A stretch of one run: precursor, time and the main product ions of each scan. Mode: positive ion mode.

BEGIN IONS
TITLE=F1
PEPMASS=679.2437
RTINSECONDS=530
111.081 6
119.074 8
139.040 6
244.071 7
337.074 17
337.104 62
347.138 7
365.135 100
366.138 33
411.356 8
413.388 8
495.098 8
495.266 13
508.389 10
511.390 6
539.351 7
609.502 6
663.420 6
663.460 8
676.554 9
677.497 12
677.539 9
END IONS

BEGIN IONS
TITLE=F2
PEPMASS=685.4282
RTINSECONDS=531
115.074 12
117.089 27
157.128 7
163.062 6
175.135 13
233.066 6
233.159 7
257.102 8
408.299 7
457.333 8
483.310 6
483.349 7
515.279 6
539.363 9
540.333 7
665.489 7
682.468 8
682.518 11
682.561 10
683.396 8
683.500 22
685.426 100
END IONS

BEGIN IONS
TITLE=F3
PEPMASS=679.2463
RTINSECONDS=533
125.131 8
163.078 8
213.148 8
219.092 8
251.134 9
275.156 8
337.109 85
338.108 13
365.132 100
366.142 24
383.130 13
439.177 13
495.261 18
551.333 11
607.328 10
663.436 10
664.392 9
664.423 9
664.478 15
676.468 9
677.453 16
677.521 14
END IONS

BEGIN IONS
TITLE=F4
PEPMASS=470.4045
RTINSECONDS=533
112.073 17
125.055 19
159.061 20
159.120 15
173.123 23
175.065 17
191.124 17
211.144 15
225.253 17
233.205 16
272.175 15
279.184 21
285.220 14
286.268 15
309.327 15
411.362 18
423.392 16
426.372 15
429.371 100
430.363 14
435.226 16
450.389 14
END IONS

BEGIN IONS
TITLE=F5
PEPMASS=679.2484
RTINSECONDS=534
101.100 8
117.087 6
121.099 6
227.160 8
243.120 7
314.277 6
337.100 37
338.063 9
338.115 6
339.252 7
357.312 7
365.129 100
366.082 11
366.138 38
495.260 6
551.290 6
607.379 10
659.453 6
663.463 19
664.466 7
675.562 8
677.474 10
END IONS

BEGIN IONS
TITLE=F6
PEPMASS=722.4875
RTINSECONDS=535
327.080 38
383.155 20
439.204 48
495.256 70
496.267 36
551.284 18
551.333 65
552.323 21
577.491 22
578.522 36
579.458 18
607.383 45
608.385 20
663.350 13
663.445 100
664.325 15
664.459 84
685.391 19
685.443 40
719.477 13
719.555 33
720.490 15
END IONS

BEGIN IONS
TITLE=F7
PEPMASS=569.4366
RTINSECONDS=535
95.091 8
121.104 5
162.130 9
167.105 6
171.100 6
173.108 6
173.131 6
200.080 5
227.175 12
249.190 7
261.225 11
267.115 6
267.168 9
290.124 6
297.238 11
398.343 8
508.375 6
549.539 6
550.475 5
566.414 5
567.440 14
569.442 100
END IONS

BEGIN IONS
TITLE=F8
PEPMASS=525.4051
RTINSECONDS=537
95.088 2
99.046 2
109.072 2
114.057 2
137.090 3
175.009 2
193.026 2
193.120 2
195.125 2
211.152 2
221.226 3
227.214 2
260.218 2
263.231 2
264.268 2
281.198 2
281.234 4
299.253 13
509.459 4
510.477 3
523.427 4
525.410 100
END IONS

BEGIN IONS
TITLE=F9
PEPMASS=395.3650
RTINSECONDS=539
107.086 13
109.098 15
113.135 13
133.098 13
145.099 15
146.100 19
147.115 13
147.126 14
159.118 14
161.127 12
168.098 14
175.156 13
179.173 21
201.169 12
213.162 13
223.251 12
261.253 14
275.254 16
275.288 18
325.248 14
393.314 15
395.359 100
END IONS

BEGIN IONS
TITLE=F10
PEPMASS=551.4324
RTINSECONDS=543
95.032 34
99.064 27
117.084 21
183.104 35
193.143 30
205.114 25
233.161 36
252.165 27
262.245 27
267.166 21
291.195 25
325.235 22
383.391 29
393.310 25
411.383 29
493.311 27
497.261 29
533.462 23
548.362 21
548.439 24
549.443 100
549.509 27
END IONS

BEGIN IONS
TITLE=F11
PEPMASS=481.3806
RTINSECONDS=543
103.074 8
167.103 8
176.052 2
179.149 6
189.159 6
227.187 5
247.252 5
254.200 4
283.178 8
285.260 6
341.215 8
371.278 3
429.309 5
444.403 8
463.358 5
464.395 4
465.375 6
465.414 3
476.482 5
479.368 5
479.438 4
481.383 100
END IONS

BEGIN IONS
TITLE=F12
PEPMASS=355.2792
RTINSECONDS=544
138.891 4
175.991 4
237.106 10
277.283 4
311.183 5
335.177 6
337.172 5
343.129 6
352.197 5
353.309 9
355.275 100
END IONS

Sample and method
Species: Homo sapiens
Acquired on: maXis
Preparation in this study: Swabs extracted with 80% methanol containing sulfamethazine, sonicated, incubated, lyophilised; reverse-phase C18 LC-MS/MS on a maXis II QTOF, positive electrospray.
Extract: 80% methanol
Material: skin swab
Clinical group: deceased
Method: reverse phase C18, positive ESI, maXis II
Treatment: decomposition of donor body outdoors
Project: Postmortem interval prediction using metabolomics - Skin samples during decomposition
